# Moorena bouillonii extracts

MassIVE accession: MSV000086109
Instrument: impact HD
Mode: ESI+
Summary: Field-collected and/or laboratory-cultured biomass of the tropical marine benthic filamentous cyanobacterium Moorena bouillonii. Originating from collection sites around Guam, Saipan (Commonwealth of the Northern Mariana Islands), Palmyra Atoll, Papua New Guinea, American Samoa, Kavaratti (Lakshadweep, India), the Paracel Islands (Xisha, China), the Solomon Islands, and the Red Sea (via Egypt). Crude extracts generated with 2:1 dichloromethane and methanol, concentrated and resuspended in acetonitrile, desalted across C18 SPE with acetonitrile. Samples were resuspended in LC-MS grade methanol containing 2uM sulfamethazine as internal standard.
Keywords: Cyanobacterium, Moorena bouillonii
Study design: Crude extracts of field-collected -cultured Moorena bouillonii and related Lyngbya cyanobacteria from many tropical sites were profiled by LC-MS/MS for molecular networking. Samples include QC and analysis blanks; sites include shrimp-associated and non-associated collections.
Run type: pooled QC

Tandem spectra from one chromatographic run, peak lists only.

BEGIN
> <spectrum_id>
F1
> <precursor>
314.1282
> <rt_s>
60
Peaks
184.0924[5],
212.0898[13],
268.0835[100],
269.0869[17],
286.0953[7]
END

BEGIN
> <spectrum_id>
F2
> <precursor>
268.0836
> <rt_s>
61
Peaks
156.0576[3],
184.0927[75],
185.0965[10],
212.0899[66],
213.0927[6],
268.0839[100]
END

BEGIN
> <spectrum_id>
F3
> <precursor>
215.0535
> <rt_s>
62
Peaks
131.9043[100],
149.9182[67],
162.0692[42],
176.0846[29],
184.0925[96],
190.0674[31],
212.0894[53]
END

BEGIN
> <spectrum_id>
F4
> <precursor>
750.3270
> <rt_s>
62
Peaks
336.1113[100],
337.1148[21],
338.1155[6],
437.1866[16],
438.1881[8]
END

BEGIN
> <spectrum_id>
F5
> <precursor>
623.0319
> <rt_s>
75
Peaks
289.9319[6],
290.9167[4],
331.9453[9],
351.9514[7],
353.9489[4],
393.9641[17],
413.9714[11],
415.9673[12],
455.9837[14],
457.9795[6],
475.9901[18],
477.9855[32],
478.9844[4],
540.0042[84],
541.0076[10],
558.0149[26],
623.0323[100]
END

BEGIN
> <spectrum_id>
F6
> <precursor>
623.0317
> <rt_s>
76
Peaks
289.9307[5],
331.9447[9],
333.9406[3],
351.9523[6],
353.9479[4],
393.9635[17],
395.9596[3],
413.9715[11],
415.9669[11],
455.9832[14],
457.9799[5],
475.9899[18],
477.9856[30],
478.9836[4],
540.0041[82],
541.0074[9],
558.0153[27],
623.0316[100]
END

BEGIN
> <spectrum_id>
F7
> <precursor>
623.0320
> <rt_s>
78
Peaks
269.9238[4],
289.9321[5],
331.9438[10],
351.9509[7],
353.9471[4],
373.9571[4],
393.9637[18],
395.9605[4],
413.9709[13],
415.9664[11],
455.9827[16],
457.9782[6],
475.9900[18],
477.9854[31],
478.9825[4],
540.0042[80],
541.0066[9],
558.0145[26],
623.0317[100]
END

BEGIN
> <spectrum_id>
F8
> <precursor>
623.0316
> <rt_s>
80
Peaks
269.9227[4],
289.9321[6],
290.9156[4],
331.9446[11],
333.9405[4],
351.9519[8],
353.9470[4],
373.9576[4],
393.9641[19],
395.9597[4],
413.9713[12],
415.9663[13],
455.9825[17],
457.9786[6],
475.9902[20],
477.9856[33],
478.9882[4],
540.0040[82],
541.0081[10],
558.0156[28],
559.0176[4],
623.0319[100]
END

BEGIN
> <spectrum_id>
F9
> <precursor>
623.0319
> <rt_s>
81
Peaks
269.9237[3],
287.9360[3],
289.9308[5],
290.9150[4],
331.9444[9],
351.9510[7],
393.9641[18],
395.9606[3],
413.9716[11],
415.9664[11],
455.9828[15],
457.9797[5],
475.9899[18],
477.9858[29],
540.0042[80],
541.0061[9],
558.0156[26],
623.0317[100]
END

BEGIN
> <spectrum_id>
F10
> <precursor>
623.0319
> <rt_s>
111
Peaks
269.9243[4],
287.9357[4],
289.9312[6],
290.9157[4],
331.9446[10],
351.9509[7],
353.9464[4],
373.9572[4],
393.9643[19],
395.9612[4],
413.9712[12],
415.9659[13],
455.9832[16],
457.9804[5],
475.9900[18],
477.9856[33],
478.9863[4],
540.0042[86],
541.0067[12],
558.0145[27],
559.0188[4],
623.0319[100]
END

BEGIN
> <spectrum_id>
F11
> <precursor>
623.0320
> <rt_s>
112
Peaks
269.9229[4],
287.9361[4],
289.9322[7],
329.9481[3],
331.9440[10],
333.9406[4],
351.9511[6],
353.9468[4],
373.9571[4],
393.9644[19],
395.9599[4],
413.9717[12],
415.9672[14],
455.9836[16],
457.9787[5],
475.9900[17],
477.9853[31],
540.0037[85],
541.0068[10],
558.0148[28],
559.0179[4],
623.0315[100]
END

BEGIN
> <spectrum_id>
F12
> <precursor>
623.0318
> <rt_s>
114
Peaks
269.9246[4],
287.9350[4],
289.9314[7],
290.9157[4],
331.9445[10],
351.9511[7],
353.9467[4],
393.9634[19],
413.9706[11],
415.9667[13],
455.9833[17],
457.9784[5],
475.9901[19],
477.9855[34],
478.9846[4],
540.0042[86],
541.0056[11],
558.0147[27],
559.0175[4],
623.0314[100]
END

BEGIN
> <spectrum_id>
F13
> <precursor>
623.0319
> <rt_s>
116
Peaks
269.9239[4],
289.9322[6],
290.9163[4],
331.9449[10],
333.9401[4],
351.9518[8],
353.9476[4],
391.9684[4],
393.9644[19],
395.9596[3],
413.9710[12],
415.9669[11],
455.9836[18],
457.9795[5],
475.9904[19],
477.9859[31],
478.9847[4],
540.0043[83],
541.0067[10],
558.0149[27],
559.0175[3],
623.0316[100]
END

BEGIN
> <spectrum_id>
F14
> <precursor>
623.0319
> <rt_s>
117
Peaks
289.9313[5],
290.9159[4],
329.9492[4],
331.9447[9],
351.9515[8],
353.9473[5],
393.9641[19],
395.9612[4],
413.9709[12],
415.9671[12],
455.9839[17],
457.9798[5],
475.9895[17],
477.9861[31],
478.9856[4],
540.0042[82],
541.0060[11],
558.0147[28],
623.0319[100]
END

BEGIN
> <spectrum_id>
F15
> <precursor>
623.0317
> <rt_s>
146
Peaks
269.9241[4],
289.9324[5],
291.9276[3],
331.9441[9],
351.9514[6],
353.9468[4],
393.9634[17],
413.9707[11],
415.9666[10],
455.9828[15],
457.9790[5],
475.9893[17],
477.9855[31],
478.9832[4],
540.0042[79],
541.0071[9],
558.0147[25],
623.0318[100]
END

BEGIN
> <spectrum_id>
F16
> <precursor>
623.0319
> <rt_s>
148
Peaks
125.9654[3],
269.9243[4],
287.9359[4],
289.9311[6],
290.9160[4],
331.9448[10],
351.9517[7],
353.9470[5],
393.9640[19],
395.9597[4],
413.9710[12],
415.9664[13],
455.9833[17],
457.9795[6],
475.9899[19],
477.9858[32],
478.9839[3],
540.0040[82],
541.0073[9],
558.0156[28],
559.0186[3],
623.0319[100]
END

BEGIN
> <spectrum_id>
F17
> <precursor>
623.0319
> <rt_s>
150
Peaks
125.9659[4],
269.9234[4],
289.9311[6],
290.9165[4],
331.9441[12],
333.9395[4],
351.9521[7],
353.9471[4],
373.9572[4],
393.9641[20],
395.9602[4],
413.9706[12],
415.9670[12],
455.9831[18],
457.9789[5],
475.9903[17],
477.9862[31],
478.9814[4],
540.0042[83],
541.0080[10],
558.0153[30],
623.0323[100]
END

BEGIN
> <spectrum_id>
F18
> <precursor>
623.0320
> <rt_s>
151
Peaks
269.9241[4],
287.9361[4],
289.9313[6],
290.9158[4],
331.9445[11],
351.9513[8],
353.9471[4],
373.9562[4],
393.9635[22],
395.9597[4],
413.9711[14],
415.9668[12],
455.9830[18],
457.9785[6],
475.9904[20],
477.9860[34],
478.9859[4],
540.0041[90],
541.0081[11],
558.0154[30],
559.0172[4],
623.0316[100]
END

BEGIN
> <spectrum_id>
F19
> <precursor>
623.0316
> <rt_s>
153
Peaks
289.9321[6],
331.9439[9],
351.9511[7],
353.9467[4],
373.9561[3],
393.9636[17],
413.9705[12],
415.9668[11],
455.9833[16],
457.9790[4],
475.9899[19],
477.9860[31],
478.9837[4],
540.0040[82],
541.0060[10],
558.0146[26],
623.0319[100]
END

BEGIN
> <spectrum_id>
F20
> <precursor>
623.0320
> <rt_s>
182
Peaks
269.9231[4],
289.9314[5],
331.9439[10],
333.9409[4],
351.9516[7],
353.9468[4],
393.9637[18],
395.9612[3],
413.9706[12],
415.9668[12],
455.9833[15],
457.9792[5],
475.9904[19],
477.9861[32],
478.9838[3],
540.0042[83],
541.0070[10],
558.0156[27],
623.0318[100]
END

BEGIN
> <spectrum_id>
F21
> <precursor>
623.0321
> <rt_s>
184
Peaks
289.9310[4],
331.9450[9],
351.9511[6],
393.9641[16],
413.9704[10],
415.9664[11],
455.9830[15],
457.9787[5],
475.9898[17],
477.9865[31],
540.0042[82],
541.0078[10],
558.0154[25],
623.0314[100]
END

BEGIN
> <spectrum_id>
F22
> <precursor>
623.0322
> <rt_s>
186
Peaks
289.9318[5],
331.9445[10],
351.9523[6],
373.9572[4],
393.9644[20],
395.9599[3],
413.9712[11],
415.9670[12],
455.9831[16],
457.9803[5],
475.9905[18],
477.9859[31],
478.9833[4],
540.0040[84],
541.0070[11],
558.0153[28],
623.0316[100]
END

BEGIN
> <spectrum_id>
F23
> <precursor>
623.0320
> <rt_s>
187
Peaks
289.9323[6],
290.9164[4],
331.9448[9],
351.9516[7],
353.9482[4],
373.9565[4],
393.9644[20],
413.9714[11],
415.9669[12],
455.9830[14],
457.9791[5],
475.9904[19],
477.9856[32],
478.9857[4],
540.0043[81],
541.0066[10],
558.0158[26],
623.0322[100]
END

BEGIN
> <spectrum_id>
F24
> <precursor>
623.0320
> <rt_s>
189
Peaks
269.9245[4],
289.9319[5],
331.9447[8],
351.9511[7],
353.9464[4],
393.9640[18],
413.9712[11],
415.9676[11],
455.9838[17],
457.9787[5],
475.9904[18],
477.9857[28],
540.0046[80],
541.0071[9],
558.0159[25],
559.0178[3],
623.0321[100]
END

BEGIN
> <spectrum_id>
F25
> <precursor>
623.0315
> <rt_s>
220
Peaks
269.9233[4],
289.9317[6],
290.9156[3],
329.9475[4],
331.9447[10],
333.9396[3],
351.9517[7],
353.9470[4],
393.9644[16],
395.9583[3],
413.9704[12],
415.9662[12],
455.9828[15],
457.9786[5],
475.9899[18],
477.9858[32],
478.9843[4],
540.0038[82],
541.0078[10],
558.0157[25],
559.0185[4],
623.0319[100]
END

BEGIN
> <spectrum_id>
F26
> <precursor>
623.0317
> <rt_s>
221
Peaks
269.9242[4],
289.9310[6],
291.9265[4],
329.9477[4],
331.9445[10],
351.9506[8],
353.9477[4],
373.9572[4],
393.9641[20],
413.9698[13],
415.9669[11],
455.9829[16],
457.9780[5],
475.9893[20],
477.9857[35],
478.9842[4],
540.0042[87],
541.0071[10],
558.0162[27],
623.0322[100]
END

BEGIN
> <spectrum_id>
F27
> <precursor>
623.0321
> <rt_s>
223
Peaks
269.9236[4],
289.9312[6],
290.9153[4],
291.9269[4],
331.9447[10],
351.9510[8],
353.9476[4],
393.9638[21],
395.9604[4],
413.9709[13],
415.9666[12],
455.9830[17],
457.9788[6],
475.9906[20],
477.9858[32],
478.9864[4],
540.0040[90],
541.0059[11],
558.0161[28],
623.0322[100]
END

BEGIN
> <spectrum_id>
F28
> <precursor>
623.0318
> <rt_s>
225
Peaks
269.9247[4],
289.9320[5],
331.9438[10],
351.9530[7],
393.9637[17],
413.9714[11],
415.9671[10],
455.9833[15],
457.9799[5],
475.9900[18],
477.9858[33],
478.9833[4],
540.0044[82],
541.0075[9],
558.0159[26],
623.0319[100]
END

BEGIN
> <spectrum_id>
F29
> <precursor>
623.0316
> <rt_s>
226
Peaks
269.9235[4],
289.9318[6],
329.9477[4],
331.9444[12],
351.9518[8],
353.9480[4],
373.9558[4],
393.9637[20],
413.9722[12],
415.9672[13],
455.9835[17],
457.9789[6],
475.9896[19],
477.9863[35],
478.9859[4],
540.0037[88],
541.0080[11],
558.0153[27],
559.0181[4],
623.0318[100]
END

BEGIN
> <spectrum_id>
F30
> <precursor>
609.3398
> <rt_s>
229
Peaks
111.0552[5],
607.3213[11],
607.4196[5],
609.3387[100]
END

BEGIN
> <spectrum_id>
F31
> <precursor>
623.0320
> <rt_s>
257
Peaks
289.9308[5],
331.9444[9],
351.9511[8],
353.9461[4],
393.9645[18],
413.9717[10],
415.9669[12],
455.9831[15],
457.9795[5],
475.9893[17],
477.9856[31],
478.9836[4],
540.0040[80],
541.0078[9],
558.0149[26],
623.0319[100]
END

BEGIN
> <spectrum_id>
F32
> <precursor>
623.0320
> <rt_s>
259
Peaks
269.9245[4],
289.9313[7],
290.9155[4],
291.9275[4],
331.9444[10],
333.9408[4],
351.9514[8],
353.9461[4],
393.9643[20],
395.9607[4],
413.9716[14],
415.9658[13],
455.9828[18],
457.9775[6],
475.9905[19],
477.9855[35],
478.9846[5],
540.0038[89],
541.0058[11],
558.0153[29],
623.0319[100]
END

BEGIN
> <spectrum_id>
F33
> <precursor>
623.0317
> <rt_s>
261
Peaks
289.9315[5],
329.9470[4],
331.9451[9],
351.9513[6],
353.9467[4],
393.9638[17],
413.9714[11],
415.9661[11],
455.9827[16],
457.9785[5],
475.9905[16],
477.9853[31],
478.9850[4],
540.0041[84],
541.0072[9],
558.0154[25],
623.0321[100]
END

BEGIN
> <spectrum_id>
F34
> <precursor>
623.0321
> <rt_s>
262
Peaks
289.9311[5],
329.9491[3],
331.9442[8],
351.9518[7],
353.9475[3],
393.9636[15],
413.9716[10],
415.9660[9],
455.9831[14],
457.9791[5],
475.9898[18],
477.9858[30],
540.0045[78],
541.0081[9],
558.0154[25],
623.0320[100]
END

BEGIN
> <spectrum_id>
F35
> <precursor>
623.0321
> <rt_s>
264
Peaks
269.9246[4],
289.9318[5],
290.9175[4],
291.9273[4],
331.9451[10],
351.9508[7],
353.9467[4],
373.9578[4],
393.9640[19],
395.9614[4],
413.9711[13],
415.9665[11],
455.9836[16],
457.9800[6],
475.9902[19],
477.9857[33],
478.9835[4],
540.0045[83],
541.0064[11],
558.0158[27],
559.0193[4],
623.0322[100]
END

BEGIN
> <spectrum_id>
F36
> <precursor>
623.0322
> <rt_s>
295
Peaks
287.9356[4],
289.9316[6],
329.9474[4],
331.9444[11],
351.9514[7],
353.9487[4],
393.9641[19],
413.9711[12],
415.9670[10],
455.9836[17],
457.9797[5],
475.9904[18],
477.9860[32],
540.0042[80],
541.0081[9],
558.0157[25],
623.0319[100]
END

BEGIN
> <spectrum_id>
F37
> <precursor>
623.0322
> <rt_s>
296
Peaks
125.9655[4],
269.9237[4],
289.9308[6],
331.9439[10],
351.9518[6],
353.9469[4],
393.9637[19],
395.9606[5],
413.9717[11],
415.9658[11],
455.9827[17],
457.9799[6],
475.9898[20],
477.9849[32],
478.9833[4],
540.0040[86],
541.0056[10],
558.0153[27],
559.0155[4],
623.0315[100]
END

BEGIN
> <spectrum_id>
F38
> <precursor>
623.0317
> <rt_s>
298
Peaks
269.9239[4],
289.9318[6],
331.9451[9],
351.9521[7],
373.9567[4],
393.9638[17],
413.9706[12],
415.9672[11],
455.9821[16],
457.9794[5],
475.9905[17],
477.9853[29],
540.0040[84],
541.0073[10],
558.0151[26],
623.0320[100]
END

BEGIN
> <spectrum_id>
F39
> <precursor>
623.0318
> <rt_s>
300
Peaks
269.9247[4],
289.9308[6],
290.9161[4],
331.9448[10],
351.9526[7],
353.9479[4],
373.9567[4],
393.9644[20],
395.9603[4],
413.9709[13],
415.9677[12],
455.9831[16],
457.9798[5],
475.9903[19],
477.9858[33],
478.9857[3],
540.0046[86],
541.0085[8],
558.0153[26],
623.0319[100]
END

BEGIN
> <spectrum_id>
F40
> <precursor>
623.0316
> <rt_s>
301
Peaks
269.9245[4],
289.9311[6],
331.9440[10],
351.9515[7],
353.9468[3],
373.9569[4],
393.9649[19],
395.9607[4],
413.9716[12],
415.9665[11],
455.9833[16],
457.9780[5],
475.9910[19],
477.9857[30],
478.9858[4],
540.0043[81],
541.0076[9],
558.0154[27],
623.0315[100]
END

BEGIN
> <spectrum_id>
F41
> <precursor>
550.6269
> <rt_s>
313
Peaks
223.0508[4],
223.0829[4],
298.3386[6],
547.4939[5],
548.0471[5],
550.6265[100]
END

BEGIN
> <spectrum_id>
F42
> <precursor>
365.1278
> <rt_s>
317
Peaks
148.9988[100],
363.1551[15],
365.1284[23]
END

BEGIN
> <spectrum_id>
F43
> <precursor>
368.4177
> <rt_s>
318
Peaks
223.0814[3],
324.3172[11],
325.3194[3],
368.4166[100]
END

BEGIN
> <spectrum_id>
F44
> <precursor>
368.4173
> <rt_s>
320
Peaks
165.0499[4],
324.3144[15],
368.4177[100]
END

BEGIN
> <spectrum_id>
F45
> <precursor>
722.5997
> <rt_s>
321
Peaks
104.0320[4],
105.0414[6],
153.0292[3],
600.5320[5],
601.5359[5],
602.5312[5],
663.4569[3],
685.4377[6],
686.4419[3],
719.5652[3],
719.6562[7],
720.4879[4],
720.5710[6],
720.6747[4],
722.6007[100]
END

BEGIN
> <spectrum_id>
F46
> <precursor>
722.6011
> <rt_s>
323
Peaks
104.0340[14],
105.0411[21],
184.0536[3],
599.5775[4],
600.5259[7],
601.5330[5],
685.4382[7],
686.4431[4],
719.5463[6],
719.6735[8],
720.5661[9],
720.6649[6],
722.6013[100]
END

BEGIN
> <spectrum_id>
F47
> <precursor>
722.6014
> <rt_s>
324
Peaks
105.0409[22],
253.1266[3],
540.4926[5],
600.5267[6],
601.5742[4],
602.5275[5],
685.4318[7],
686.4279[5],
719.5460[6],
719.5809[6],
720.5377[4],
720.5774[4],
720.6674[4],
722.6022[100]
END

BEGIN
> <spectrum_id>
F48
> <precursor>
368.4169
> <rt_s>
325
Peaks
95.0565[3],
324.3167[11],
325.3227[4],
368.4173[100]
END

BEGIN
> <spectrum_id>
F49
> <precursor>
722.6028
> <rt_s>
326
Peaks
104.0340[10],
105.0404[18],
164.9038[3],
237.0927[5],
600.5352[5],
601.5276[6],
685.4358[5],
719.4973[4],
719.5511[4],
719.6559[11],
720.5468[5],
720.6192[4],
720.6865[7],
722.6030[100]
END

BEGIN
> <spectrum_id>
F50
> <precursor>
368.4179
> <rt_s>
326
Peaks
181.0629[6],
237.0923[4],
324.3168[15],
368.4175[100]
END

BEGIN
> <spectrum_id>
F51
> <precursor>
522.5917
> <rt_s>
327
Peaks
507.6690[5],
520.3862[4],
522.5956[100]
END

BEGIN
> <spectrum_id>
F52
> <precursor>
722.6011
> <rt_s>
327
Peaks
104.0344[6],
105.0406[17],
155.0276[5],
600.5624[6],
601.5405[5],
685.4415[5],
719.5461[6],
719.6521[7],
720.5704[3],
720.6501[3],
720.6951[4],
722.6027[100]
END

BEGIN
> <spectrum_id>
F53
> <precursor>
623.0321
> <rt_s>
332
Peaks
287.9354[4],
289.9310[6],
331.9446[9],
333.9403[3],
351.9517[7],
353.9481[4],
393.9643[18],
395.9608[4],
413.9709[11],
415.9668[10],
455.9832[15],
457.9791[5],
475.9900[18],
477.9856[31],
478.9830[4],
540.0042[85],
541.0068[10],
558.0151[27],
623.0320[100]
END

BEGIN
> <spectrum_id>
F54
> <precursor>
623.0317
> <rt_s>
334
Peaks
125.9657[4],
287.9359[4],
289.9319[6],
329.9468[4],
331.9439[11],
351.9507[9],
353.9469[4],
373.9559[4],
393.9640[19],
413.9710[13],
415.9662[13],
455.9830[16],
457.9793[5],
475.9897[19],
477.9852[31],
540.0040[86],
541.0057[11],
558.0156[30],
559.0168[4],
623.0312[100]
END

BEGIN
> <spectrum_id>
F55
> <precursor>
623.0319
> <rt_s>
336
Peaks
269.9239[4],
289.9317[5],
290.9157[4],
331.9443[10],
351.9521[7],
373.9586[4],
393.9642[20],
395.9588[4],
413.9710[11],
415.9671[11],
455.9834[17],
457.9794[5],
475.9908[18],
477.9856[34],
540.0038[82],
541.0061[10],
558.0153[27],
559.0173[4],
623.0322[100]
END

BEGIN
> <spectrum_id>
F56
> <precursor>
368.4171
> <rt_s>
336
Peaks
209.0627[3],
284.2800[4],
324.3141[12],
325.3192[5],
368.4167[100]
END

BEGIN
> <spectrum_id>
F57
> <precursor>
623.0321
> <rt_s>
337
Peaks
269.9246[4],
287.9363[4],
289.9314[6],
290.9162[4],
329.9483[4],
331.9452[10],
351.9513[7],
353.9473[4],
373.9579[4],
393.9641[21],
395.9594[4],
413.9709[13],
415.9669[13],
455.9833[18],
457.9795[6],
475.9895[19],
477.9855[31],
478.9852[4],
540.0045[84],
541.0073[10],
558.0159[28],
623.0318[100]
END

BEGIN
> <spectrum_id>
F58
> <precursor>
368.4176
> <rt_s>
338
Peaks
285.0001[4],
324.3177[10],
325.3218[3],
359.2379[3],
368.4178[100]
END

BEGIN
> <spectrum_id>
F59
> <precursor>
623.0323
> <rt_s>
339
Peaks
289.9310[5],
329.9472[4],
331.9445[10],
351.9515[6],
353.9482[4],
393.9637[19],
395.9608[4],
413.9715[12],
415.9680[11],
455.9842[15],
457.9796[5],
475.9903[17],
477.9858[32],
478.9842[4],
540.0042[79],
541.0068[10],
558.0150[25],
623.0323[100]
END

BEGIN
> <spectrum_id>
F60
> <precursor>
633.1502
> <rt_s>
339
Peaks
97.0357[3],
109.0731[3],
123.0143[3],
223.0472[5],
225.0268[9],
284.9960[6],
285.9958[5],
286.9982[6],
299.0514[4],
300.0497[6],
301.0589[3],
343.0157[3],
355.0620[6],
356.0625[8],
357.0602[13],
358.0674[4],
359.0168[3],
361.0153[4],
631.4441[3],
631.6431[3],
633.1514[100]
END
